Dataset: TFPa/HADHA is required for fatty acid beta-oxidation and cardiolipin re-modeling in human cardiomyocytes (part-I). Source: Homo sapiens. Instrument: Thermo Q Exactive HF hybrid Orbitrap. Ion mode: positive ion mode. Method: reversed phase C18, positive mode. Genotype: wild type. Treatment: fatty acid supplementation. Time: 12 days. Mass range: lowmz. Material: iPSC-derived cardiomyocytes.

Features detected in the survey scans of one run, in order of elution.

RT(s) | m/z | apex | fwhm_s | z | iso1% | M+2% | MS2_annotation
316 | 786.5908 | 4.1e6 | 5 | 1 | 17 | - |
316 | 181.1285 | 3.0e6 | 4 | - | - | - |
316 | 182.8980 | 2.5e6 | 4 | - | - | - |
316 | 181.1336 | 1.8e6 | 4 | - | - | - |
316 | 202.6463 | 1.6e6 | 3 | - | - | - |
316 | 744.5894 | 1.7e7 | 3 | 1 | 42 | 13 |
317 | 149.0233 | 1.4e7 | 3 | - | - | - | C8H5O3+
318 | 841.5775 | 6.8e6 | 5 | - | - | - |
319 | 734.5697 | 6.9e8 | 4 | 1 | 45 | 11 |
319 | 840.5745 | 1.2e7 | 5 | - | - | - |
319 | 183.6389 | 7.1e6 | 4 | - | - | - |
319 | 183.8896 | 3.2e6 | 4 | - | - | - |
320 | 149.0233 | 1.2e7 | 3 | - | - | - | C8H5O3+
320 | 756.5510 | 5.0e6 | 4 | 1 | 40 | - |
320 | 183.6442 | 4.7e6 | 4 | - | - | - |
320 | 768.5524 | 2.4e6 | 4 | 1 | 56 | - |
320 | 183.8948 | 2.1e6 | 4 | - | - | - |
320 | 605.5502 | 1.8e6 | 4 | 1 | 35 | - |
320 | 750.5426 | 1.2e8 | 4 | 1 | 49 | 13 | PE O-38:6, C43H76NO7P [M+H]+
320 | 836.6160 | 1.3e7 | 3 | 1 | 49 | 15 |
320 | 772.5231 | 1.6e6 | 3 | 1 | 50 | - |
320 | 768.5890 | 1.2e7 | 3 | - | - | - | PC O-36:4, C44H82NO7P [M+H]+
320 | 770.6039 | 6.1e6 | 3 | 1 | 49 | 16 |
320 | 757.6210 | 2.4e6 | 4 | 1 | 58 | 18 | C43H86N2O6P+
322 | 776.5575 | 2.3e6 | 5 | - | - | - |
322 | 754.8524 | 1.6e6 | 3 | - | - | - |
323 | 700.5277 | 9.4e6 | 4 | 1 | 46 | 15 | PE O-34:3, C39H74NO7P [M+H]+
323 | 786.8506 | 1.9e6 | 2 | - | - | - |
323 | 762.5083 | 1.7e6 | 4 | - | - | - |
323 | 760.5852 | 2.2e9 | 5 | 1 | 47 | 12 | PC 34:1, C42H82NO8P [M+H]+
323 | 190.1427 | 2.2e7 | 5 | 2 | 12 | - |
323 | 190.1483 | 1.5e7 | 5 | - | - | - |
323 | 190.3933 | 1.1e7 | 5 | - | - | - |
323 | 190.3988 | 7.0e6 | 5 | - | - | - |
323 | 184.0733 | 3.8e6 | 5 | - | - | - | C5H15NO4P+
323 | 190.6495 | 1.7e6 | 5 | - | - | - |
325 | 782.5660 | 6.7e6 | 7 | 1 | 51 | - | C42H82NNaO8P+
325 | 760.4573 | 2.2e6 | 4 | - | - | - |
325 | 790.5586 | 3.5e7 | 4 | 1 | 48 | 12 |
325 | 768.5768 | 1.1e7 | 4 | 1 | 42 | - | C40H83NO10P+
